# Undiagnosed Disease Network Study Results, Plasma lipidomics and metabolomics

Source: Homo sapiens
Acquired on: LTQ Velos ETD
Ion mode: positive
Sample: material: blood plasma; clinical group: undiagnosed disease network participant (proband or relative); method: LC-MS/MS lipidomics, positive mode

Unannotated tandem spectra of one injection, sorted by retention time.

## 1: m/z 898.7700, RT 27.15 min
strong (>30%): 576.5845 577.5656 881.7965
medium (5-30%): 575.6108 578.5416 579.5730 599.5568 600.5556 601.5703 624.5833 625.5565 863.8170 880.8448
weak (<5%): 287.2320 288.2394 598.5927 623.5834

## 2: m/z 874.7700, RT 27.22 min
strong (>30%): 574.5422 575.5176 576.5233 577.5146 602.5429 603.5302 857.7862
medium (5-30%): 573.5003 600.5827 601.5353 839.6849 857.0260

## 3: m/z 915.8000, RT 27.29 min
strong (>30%): 585.5758 586.7005 597.4531 611.5043 612.4670 633.6437 645.4575 647.6794 659.4917 673.4999 855.6707 898.8354
medium (5-30%): 247.0799 396.4001 563.5352 575.7739 610.5226 616.6370 619.4970 620.6508 621.4445 623.5101 624.5042 634.5182 635.5266 636.5327 640.4513 660.5616 674.5414 703.7189 857.3756 869.8382 880.4372 882.8030 898.0616 906.8275

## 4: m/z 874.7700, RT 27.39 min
strong (>30%): 857.7457
medium (5-30%): 574.4929 575.4973 576.5001 577.4950 578.5221 579.5100 599.4889 600.5003 601.4891 839.7402 856.8849

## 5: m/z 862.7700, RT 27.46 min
strong (>30%): 562.5922 563.5697 564.5510 565.5513 588.5694 589.5864 602.5966 603.5596 845.8183
medium (5-30%): 561.5676 574.5154 575.5756 576.5717 577.5702 587.6030 590.5779 591.5589 601.5845 827.7608 844.9534
weak (<5%): 578.5635 579.5810

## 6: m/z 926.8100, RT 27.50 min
strong (>30%): 909.8182
medium (5-30%): 576.5435 577.5375 578.5356 579.5443 603.5458 604.5731 626.5656 627.5670 628.5674 629.5737 651.5364 652.5699 653.5402 891.8116 908.8578
weak (<5%): 575.5027 602.5450 605.6155 625.5358

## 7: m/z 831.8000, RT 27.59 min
strong (>30%): 524.4751 525.4783 571.5507 572.5533
medium (5-30%): 225.2212 523.4722 570.5471
weak (<5%): 95.0853 226.2246 272.2967 273.3001

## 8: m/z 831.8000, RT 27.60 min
strong (>30%): 524.4984 525.4977 571.5889 572.5392
medium (5-30%): 523.5324 570.6222 575.4975 814.8140

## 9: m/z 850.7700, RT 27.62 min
strong (>30%): 549.5601 550.5400 551.5004 576.5704 577.5253 578.5169 579.5207 833.7242
medium (5-30%): 575.5428 604.5620 605.5635
weak (<5%): 603.5157

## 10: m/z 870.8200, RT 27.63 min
strong (>30%): 575.4538 599.5884 600.4767 614.5330 852.8839 853.7220
medium (5-30%): 339.3644 354.4360 380.3004 390.2695 499.7033 514.5578 526.5992 543.6293 549.4913 551.6007 573.5599 587.5439 588.7227 590.6547 591.5261 592.6452 597.5522 601.4885 602.3647 613.5510 615.5796 616.5907 627.7005 642.5616 646.7744 717.5687 757.8511 772.6338 812.8229 835.7036

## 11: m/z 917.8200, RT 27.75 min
strong (>30%): 611.4448 625.5214 647.6047 648.4673 661.5415 900.8420
medium (5-30%): 327.3979 419.9179 557.5931 565.5823 578.6656 580.6913 587.5826 591.8181 595.4518 599.4646 607.5805 613.7274 614.7251 622.4143 624.5149 632.6713 633.5172 635.5883 637.5582 639.6279 642.7416 649.6874 662.8416 858.0446 867.9026 885.2014 886.3044 886.9290 898.9382 899.8131

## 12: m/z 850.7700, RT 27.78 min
strong (>30%): 551.5661 552.5683 553.5576 576.5809 577.5472
medium (5-30%): 549.5689 550.5576 575.6069 578.5789 579.5745 833.7584
weak (<5%): 604.5459 605.6566 815.8220
